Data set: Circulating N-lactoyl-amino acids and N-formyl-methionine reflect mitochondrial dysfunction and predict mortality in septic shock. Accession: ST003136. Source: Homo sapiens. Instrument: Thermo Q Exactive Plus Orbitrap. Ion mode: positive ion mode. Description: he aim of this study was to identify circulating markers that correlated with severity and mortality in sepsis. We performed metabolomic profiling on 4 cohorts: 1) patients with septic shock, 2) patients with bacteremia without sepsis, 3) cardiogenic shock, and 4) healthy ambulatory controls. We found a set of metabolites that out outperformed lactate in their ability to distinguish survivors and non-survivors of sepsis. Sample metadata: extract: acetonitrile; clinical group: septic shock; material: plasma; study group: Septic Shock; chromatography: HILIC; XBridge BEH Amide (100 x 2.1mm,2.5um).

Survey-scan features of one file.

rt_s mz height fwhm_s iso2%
84 149.095 7.4e5 5 -
84 151.110 4.1e5 5 -
84 126.066 3.5e5 5 -
84 167.092 3.5e5 6 -
84 97.040 2.1e5 7 -
84 125.071 1.8e5 5 -
86 97.076 6.0e5 5 -
86 72.044 2.1e5 6 -
87 279.159 1.2e6 6 -
87 74.096 6.3e5 6 -
87 237.148 4.6e5 5 -
87 150.027 2.7e5 6 -
87 83.085 2.7e5 6 -
87 171.101 2.6e5 6 -
87 96.044 2.1e5 5 -
87 100.112 1.1e5 7 -
88 88.076 1.3e6 6 -
88 142.123 1.1e6 3 -
88 110.060 6.9e5 12 -
88 342.191 6.0e5 5 -
88 299.139 5.7e5 5 -
88 664.260 4.8e5 5 -
88 252.028 4.0e5 5 -
88 300.180 3.6e5 5 -
88 283.108 3.4e5 5 -
88 130.086 2.6e5 5 -
88 311.221 2.6e5 5 -
88 183.101 2.4e5 7 -
88 155.107 2.2e5 6 -
88 391.284 2.0e5 10 -
88 333.144 1.9e5 9 -
88 118.065 1.7e5 7 -
88 86.096 1.6e5 14 -
88 161.132 1.2e5 7 -
88 128.107 1.1e5 5 -
88 93.021 1.0e5 5 -
88 269.211 1.0e5 6 -
89 80.049 1.4e6 9 -
89 581.239 1.2e6 5 -
89 478.262 8.1e5 6 -
89 273.054 7.3e5 6 -
89 830.568 6.5e5 6 -
89 182.081 5.9e5 8 -
89 198.128 5.4e5 6 -
89 227.164 5.3e5 6 -
89 102.091 4.6e5 89 -
89 90.176 4.5e5 3 -
89 816.589 4.2e5 5 -
89 111.092 4.0e5 7 -
89 98.984 2.7e5 6 -
89 209.154 2.6e5 8 -
89 361.150 2.6e5 14 -
89 86.949 2.1e5 12 -
89 300.134 1.8e5 19 -
89 122.096 1.8e5 5 -
90 149.117 1.3e6 6 -
90 790.574 1.2e6 6 -
90 89.728 1.1e6 5 -
90 804.552 1.1e6 5 -
90 820.619 1.1e6 5 -
90 822.634 6.5e5 6 26
90 279.064 5.6e5 6 -
90 92.731 5.4e5 5 -
90 776.558 4.4e5 7 -
90 89.952 4.2e5 6 -
90 764.558 3.9e5 6 -
90 84.618 3.7e5 12 -
90 820.583 3.3e5 5 -
90 325.248 3.2e5 5 -
90 176.107 2.9e5 6 -
90 88.288 2.8e5 5 -
90 348.147 2.4e5 5 -
90 378.111 2.4e5 6 -
90 848.652 2.1e5 7 -
90 131.107 2.0e5 5 -
90 140.107 1.5e5 6 -
90 284.222 1.4e5 5 -
91 796.583 7.0e5 6 -
91 750.543 4.8e5 7 -
91 792.552 4.6e5 7 -
91 319.140 4.2e5 5 -
91 748.526 4.1e5 6 -
91 86.726 3.6e5 6 -
91 798.597 3.0e5 8 -
91 778.537 2.8e5 8 -
91 778.572 2.1e5 7 -
91 850.666 2.0e5 7 -
91 753.561 1.5e5 7 -
91 129.042 1.5e5 5 -
91 377.194 1.3e5 9 -
91 251.185 1.2e5 5 -
91 151.063 9.1e4 8 -
93 742.574 1.5e6 8 -
93 87.510 1.4e6 8 -
93 744.589 1.1e6 9 -
93 764.522 1.0e6 8 -
93 87.286 9.9e5 6 -
93 125.000 8.6e5 6 -
93 754.537 8.6e5 8 -
93 98.984 8.4e5 9 -
